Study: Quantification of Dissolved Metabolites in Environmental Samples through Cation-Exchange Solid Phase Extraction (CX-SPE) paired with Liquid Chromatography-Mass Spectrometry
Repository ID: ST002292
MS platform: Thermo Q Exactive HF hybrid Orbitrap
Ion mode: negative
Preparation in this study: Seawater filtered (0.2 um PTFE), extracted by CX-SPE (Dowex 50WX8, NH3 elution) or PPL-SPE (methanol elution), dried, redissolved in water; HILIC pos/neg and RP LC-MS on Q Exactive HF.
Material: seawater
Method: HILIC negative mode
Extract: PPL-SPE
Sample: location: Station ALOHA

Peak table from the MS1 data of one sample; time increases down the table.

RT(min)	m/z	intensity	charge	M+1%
8.01	144.056	2.6e5	-	-
8.01	108.056	2.6e5	-	-
8.01	119.024	2.6e5	-	-
8.01	149.046	2.6e5	-	-
8.01	160.062	2.6e5	-	-
8.01	216.089	2.4e5	-	-
8.01	133.040	2.4e5	-	-
8.01	138.067	2.3e5	-	-
8.01	160.051	2.3e5	-	-
8.01	185.083	2.2e5	-	-
8.01	225.090	2.2e5	-	-
8.01	121.040	2.2e5	-	-
8.01	184.062	2.2e5	-	-
8.01	137.035	2.1e5	-	-
8.01	187.062	2.1e5	-	-
8.01	161.046	2.1e5	-	-
8.01	178.062	2.0e5	-	-
8.01	201.078	1.9e5	-	-
8.01	173.046	1.7e5	-	-
8.01	158.072	1.7e5	-	-
8.01	210.079	1.6e5	-	-
8.01	164.046	1.6e5	-	-
8.01	228.089	1.6e5	-	-
8.01	111.019	1.6e5	-	-
8.01	183.067	1.6e5	-	-
8.01	174.078	1.5e5	-	-
8.01	191.094	1.5e5	-	-
8.01	204.089	1.5e5	-	-
8.01	174.067	1.4e5	-	-
8.01	255.101	1.4e5	-	-
8.01	199.074	1.3e5	-	-
8.01	152.046	1.3e5	-	-
8.01	203.094	1.3e5	-	-
8.01	146.035	1.3e5	-	-
8.01	151.062	1.2e5	-	-
8.01	230.105	1.2e5	-	-
8.01	178.815	1.2e5	-	-
8.01	89.013	1.2e5	-	-
8.01	162.078	1.2e5	-	-
8.01	156.056	1.2e5	-	-
8.01	239.106	1.1e5	-	-
8.01	237.090	1.1e5	-	-
8.01	211.074	1.1e5	-	-
8.01	243.100	1.0e5	-	-
8.01	176.082	1.0e5	-	-
8.01	188.057	9.9e4	-	-
8.01	139.051	9.9e4	-	-
8.01	218.069	9.8e4	-	-
8.01	224.094	9.8e4	-	-
8.01	215.093	9.6e4	-	-
8.01	232.085	9.4e4	-	-
8.01	110.071	9.4e4	-	-
8.01	200.058	9.3e4	-	-
8.01	115.029	9.2e4	-	-
8.01	188.094	9.2e4	-	-
8.01	119.061	9.2e4	-	-
8.01	191.057	9.1e4	-	-
8.01	253.085	9.0e4	-	-
8.01	252.101	8.7e4	-	-
8.01	214.110	8.6e4	-	-
8.01	142.040	8.6e4	-	-
8.01	205.073	8.5e4	-	-
8.01	197.083	8.5e4	-	-
8.01	154.062	8.4e4	-	-
8.01	182.047	8.2e4	-	-
8.01	146.046	7.9e4	-	-
8.01	140.046	7.8e4	-	-
8.01	217.073	7.7e4	-	-
8.01	151.051	7.6e4	-	-
8.01	203.057	7.6e4	-	-
8.01	176.817	7.4e4	-	-
8.01	240.089	7.4e4	-	-
8.01	267.100	7.2e4	-	-
8.01	155.036	7.2e4	-	-
8.01	93.045	7.1e4	-	-
8.01	264.101	7.0e4	-	-
8.01	123.019	6.7e4	-	-
8.01	187.073	6.3e4	-	-
8.01	141.066	6.1e4	-	-
8.01	226.073	6.1e4	-	-
8.01	346.872	5.8e4	-	-
8.01	180.813	5.8e4	-	-
8.01	188.083	5.7e4	-	-
8.01	153.066	5.6e4	-	-
8.01	204.072	5.6e4	-	-
8.01	149.035	5.4e4	-	-
8.01	101.035	5.4e4	-	-
8.01	259.083	4.8e4	-	-
8.01	270.101	4.6e4	-	-
8.01	254.105	4.1e4	-	-
8.01	93.019	4.1e4	-	-
8.01	241.072	4.1e4	-	-
8.01	211.062	3.9e4	-	-
8.03	134.072	2.2e5	-	-
8.03	104.024	1.5e5	-	-
8.03	135.056	1.5e5	-	-
8.03	102.055	1.3e5	-	-
8.03	84.019	1.3e5	-	-
8.03	158.046	1.2e5	-	-
8.03	193.073	1.1e5	-	-
8.03	112.040	9.6e4	-	-
8.03	242.105	9.2e4	-	-
8.03	223.074	8.8e4	-	-
8.03	137.046	8.5e4	-	-
8.03	117.045	6.0e4	-	-
8.03	244.084	5.0e4	-	-
8.03	74.993	4.8e4	-	-
8.03	87.019	4.5e4	-	-
8.03	212.020	4.0e4	-	-
8.04	259.732	6.5e4	-	-
8.04	94.997	6.0e4	-	-
8.04	78.973	5.5e4	-	-
8.06	257.734	7.5e4	-	-
8.06	410.838	7.4e4	-	-
8.06	408.840	6.3e4	-	-
8.07	322.839	5.8e4	-	-
8.09	214.082	1.8e5	-	-
8.09	61.027	8.4e4	-	-
8.09	314.850	5.6e4	-	-
8.09	324.837	5.0e4	-	-
8.11	283.629	4.4e4	-	-
8.12	114.935	2.5e5	-	-
8.12	307.678	7.6e4	-	-
8.12	64.000	7.3e4	-	-
8.12	367.104	5.5e4	-	-
8.12	61.010	5.3e4	-	-
8.12	124.001	5.2e4	-	-
8.12	212.132	5.1e4	-	-
8.14	288.059	8.0e4	-	-
8.14	351.110	5.0e4	-	-
8.14	383.136	4.2e4	-	-
8.15	80.011	2.1e5	-	-
8.15	269.961	1.1e5	-	-
8.15	147.019	4.9e4	-	-
8.15	473.284	4.7e4	-	-
8.15	394.819	4.2e4	-	-
8.17	256.087	2.6e5	-	-
8.17	80.728	8.1e4	-	-
8.17	176.904	7.6e4	-	-
8.17	227.409	5.5e4	-	-
8.17	381.120	5.1e4	-	-
8.17	306.679	5.1e4	-	-
8.17	383.100	4.5e4	-	-
8.17	95.984	4.4e4	-	-
8.18	61.115	2.1e5	-	-
8.18	169.849	1.4e5	-	-
8.18	376.867	8.7e4	-	-
8.18	374.870	8.4e4	-	-
8.18	205.901	7.1e4	-	-
8.18	157.012	5.8e4	-	-
8.18	94.963	5.1e4	-	-
8.18	375.871	4.6e4	-	-
8.18	139.975	4.3e4	-	-
8.20	158.844	2.7e5	-	-
8.20	162.840	2.0e5	-	-
8.20	299.686	1.4e5	-	-
8.20	120.908	1.1e5	-	-
8.20	174.906	7.8e4	-	-
8.20	393.914	5.1e4	-	-
8.22	61.018	1.3e5	-	-
8.22	392.820	1.3e5	-	-
8.22	94.913	9.5e4	-	-
8.22	390.822	7.4e4	-	-
8.23	173.083	2.6e5	-	-
8.23	108.019	2.3e5	-	-
8.23	90.009	2.2e5	-	-
8.23	146.072	2.2e5	-	-
8.23	202.073	2.0e5	-	-
8.23	198.078	2.0e5	-	-
8.23	162.067	2.0e5	-	-
8.23	200.094	2.0e5	-	-
8.23	135.067	1.8e5	-	-
8.23	220.767	1.8e5	-	-
8.23	172.062	1.8e5	-	-
8.23	134.072	1.6e5	-	-
8.23	160.062	1.5e5	-	-
8.23	225.090	1.5e5	-	-
8.23	201.078	1.5e5	-	-
8.23	161.046	1.5e5	-	-
8.23	185.083	1.3e5	-	-
8.23	78.904	1.1e5	-	-
8.23	96.911	1.0e5	-	-
8.23	80.877	1.0e5	-	-
8.23	78.881	9.7e4	-	-
8.23	108.039	9.7e4	-	-
8.23	133.059	9.5e4	-	-
8.23	174.078	9.4e4	-	-
8.23	61.027	8.9e4	-	-
8.23	80.728	7.8e4	-	-
8.23	118.911	7.2e4	-	-
8.23	80.954	7.1e4	-	-
8.23	226.761	6.8e4	-	-
8.23	78.954	6.6e4	-	-
8.23	201.113	4.5e4	-	-
8.23	188.094	4.0e4	-	-
8.25	80.902	1.5e5	-	-
8.25	227.410	6.7e4	-	-
8.25	242.104	5.2e4	-	-
8.25	273.099	3.7e4	-	-
8.26	311.115	7.8e4	-	-
8.28	167.851	1.1e5	-	-
8.28	78.931	8.1e4	-	-
8.28	304.681	5.9e4	-	-
8.28	171.847	4.4e4	-	-
8.29	255.882	1.6e5	-	-
8.29	253.884	1.4e5	-	-
8.29	256.879	1.2e5	-	-
8.29	267.963	9.2e4	-	-
8.29	61.009	4.6e4	-	-
8.31	61.017	2.4e5	-	-
8.32	410.838	9.9e4	-	-
8.32	334.857	6.5e4	-	-
8.34	378.146	4.8e4	-	-
8.34	312.852	4.8e4	-	-
8.36	408.840	6.6e4	-	-
8.36	134.972	6.2e4	-	-
8.36	314.850	4.8e4	-	-
8.36	184.109	4.1e4	-	-
8.37	257.734	6.5e4	-	-
8.37	176.817	4.2e4	-	-
8.39	178.815	6.9e4	-	-
8.39	163.896	5.2e4	-	-
8.39	158.035	3.7e4	-	-
8.40	339.905	6.8e4	-	-
8.40	61.036	6.4e4	-	-
8.40	165.894	6.2e4	-	-
8.40	169.053	6.1e4	-	-
8.40	259.732	5.8e4	-	-
8.40	211.278	5.0e4	-	-
8.42	152.035	1.1e5	-	-
8.42	94.004	3.8e4	-	-
8.43	78.966	2.7e5	-	-
8.43	94.962	5.4e4	-	-
8.43	166.014	5.0e4	-	-
8.43	116.959	4.9e4	-	-
8.43	116.071	4.1e4	-	-
8.43	182.046	4.1e4	-	-
8.45	337.907	1.5e5	-	-
8.45	235.122	7.3e4	-	-
8.45	144.975	6.3e4	-	-
8.45	315.109	3.7e4	-	-
8.46	239.140	9.5e4	-	-
8.46	473.283	4.3e4	-	-
8.46	207.050	4.0e4	-	-
8.48	235.954	9.4e4	-	-
8.50	61.004	3.9e4	-	-
8.51	167.053	1.1e5	-	-
8.51	136.936	5.1e4	-	-
8.51	212.132	5.0e4	-	-
8.51	124.121	4.1e4	-	-
8.53	94.931	3.9e4	-	-
8.54	355.099	7.9e4	-	-
8.54	159.030	4.1e4	-	-
8.54	118.050	3.9e4	-	-
8.56	272.019	1.2e5	-	-
8.56	136.991	6.4e4	-	-
8.58	105.018	3.8e4	-	-
8.59	258.922	4.5e4	-	-
8.59	255.088	4.1e4	-	-
8.61	116.928	1.6e5	-	-
8.61	78.973	5.9e4	-	-
8.61	125.899	5.3e4	-	-
8.64	98.024	2.7e5	-	-
8.64	174.078	2.6e5	-	-
8.64	84.019	2.6e5	-	-
8.64	93.008	2.5e5	-	-
8.64	111.019	2.5e5	-	-
8.64	125.035	2.4e5	-	-
8.64	117.020	2.4e5	-	-
8.64	72.992	2.3e5	-	-
8.64	151.062	2.3e5	-	-
8.64	94.004	2.3e5	-	-
8.64	79.956	2.2e5	-	-
8.64	152.046	2.1e5	-	-
8.64	113.035	2.0e5	-	-
8.64	211.074	2.0e5	-	-
8.64	223.074	1.9e5	-	-
8.64	239.106	1.8e5	-	-
8.64	139.051	1.8e5	-	-
8.64	199.074	1.8e5	-	-
8.64	127.050	1.7e5	-	-
8.64	140.046	1.6e5	-	-
8.64	176.083	1.6e5	-	-
8.64	193.073	1.5e5	-	-
8.64	120.019	1.5e5	-	-
8.64	165.078	1.5e5	-	-
8.64	149.083	1.5e5	-	-
8.64	169.052	1.5e5	-	-
8.64	182.047	1.4e5	-	-
8.64	98.035	1.3e5	-	-
8.64	146.046	1.2e5	-	-
8.64	112.040	1.2e5	-	-
8.64	137.046	1.2e5	-	-
8.64	154.062	1.2e5	-	-
8.64	119.035	1.2e5	-	-
8.64	138.030	1.1e5	-	-
8.64	207.089	9.1e4	-	-
8.64	100.003	8.8e4	-	-
8.64	162.030	8.7e4	-	-
8.64	126.030	7.6e4	-	-
8.64	230.068	7.2e4	-	-
8.64	206.068	6.5e4	-	-
8.64	74.993	5.6e4	-	-
8.64	87.019	5.4e4	-	-
8.64	164.035	5.4e4	-	-
8.64	153.030	5.3e4	-	-
8.64	155.046	5.1e4	-	-
8.64	126.055	3.8e4	-	-
8.65	160.051	2.5e5	-	-
8.65	190.073	2.3e5	-	-
8.65	178.062	2.3e5	-	-
8.65	96.056	2.3e5	-	-
8.65	191.094	2.1e5	-	-
8.65	161.083	2.1e5	-	-
8.65	146.035	2.0e5	-	-
8.65	174.067	2.0e5	-	-
8.65	116.024	2.0e5	-	-
8.65	135.056	1.9e5	-	-
8.65	183.067	1.9e5	-	-
8.65	228.089	1.8e5	-	-
8.65	164.082	1.7e5	-	-
8.65	158.072	1.7e5	-	-
8.65	162.078	1.7e5	-	-
8.65	203.094	1.6e5	-	-
8.65	156.056	1.5e5	-	-
8.65	164.046	1.5e5	-	-
8.65	230.105	1.4e5	-	-
8.65	201.089	1.4e5	-	-
8.65	188.094	1.4e5	-	-
8.65	143.035	1.3e5	-	-
8.65	178.073	1.3e5	-	-
8.65	224.094	1.3e5	-	-
8.65	205.073	1.3e5	-	-
8.65	167.053	1.3e5	-	-
8.65	191.057	1.3e5	-	-
8.65	237.090	1.3e5	-	-
8.65	188.057	1.3e5	-	-
8.65	243.100	1.2e5	-	-
8.65	242.105	1.2e5	-	-
8.65	89.013	1.2e5	-	-
8.65	227.105	1.2e5	-	-
8.65	215.093	1.2e5	-	-
8.65	222.765	1.2e5	-	-
8.65	199.062	1.2e5	-	-
8.65	119.061	1.2e5	-	-
8.65	204.089	1.1e5	-	-
8.65	200.058	1.1e5	-	-
8.65	241.085	1.1e5	-	-
8.65	151.051	1.1e5	-	-
8.65	150.030	1.0e5	-	-
8.65	217.073	1.0e5	-	-
8.65	99.055	9.7e4	-	-
8.65	180.077	9.5e4	-	-
8.65	232.084	9.4e4	-	-
8.65	218.068	9.3e4	-	-
8.65	176.046	8.8e4	-	-
8.65	142.040	8.5e4	-	-
8.65	269.116	8.5e4	-	-
8.65	117.045	8.5e4	-	-
8.65	244.084	8.5e4	-	-
8.65	203.057	8.5e4	-	-
8.65	123.019	8.4e4	-	-
8.65	219.089	8.3e4	-	-
8.65	240.089	8.2e4	-	-
8.65	176.058	8.2e4	-	-
8.65	110.071	8.2e4	-	-
8.65	267.100	8.2e4	-	-
8.65	231.089	8.1e4	-	-
8.65	264.101	8.0e4	-	-
8.65	170.046	7.9e4	-	-
8.65	172.051	7.9e4	-	-
8.65	115.029	7.6e4	-	-
8.65	158.036	7.4e4	-	-
8.65	253.085	7.3e4	-	-
8.65	185.046	7.0e4	-	-
8.65	266.117	6.9e4	-	-
8.65	197.083	6.8e4	-	-
8.65	246.100	6.7e4	-	-
8.65	188.083	6.5e4	-	-
8.65	296.127	6.5e4	-	-
8.65	195.067	6.5e4	-	-
8.65	303.887	6.5e4	-	-
8.65	379.140	6.4e4	-	-
8.65	257.116	6.4e4	-	-
8.65	244.120	6.1e4	-	-
8.65	192.078	6.1e4	-	-
8.65	319.143	6.0e4	-	-
8.65	222.078	5.7e4	-	-
8.65	285.111	5.3e4	-	-
8.65	170.072	5.2e4	-	-
8.65	181.051	5.1e4	-	-
8.65	297.111	5.1e4	-	-
8.65	270.112	5.1e4	-	-
8.65	61.005	4.9e4	-	-
8.65	233.104	4.8e4	-	-
8.65	220.084	4.7e4	-	-
8.65	254.105	4.2e4	-	-
8.65	239.113	3.9e4	-	-
8.65	256.095	3.9e4	-	-
8.67	178.815	7.4e4	-	-
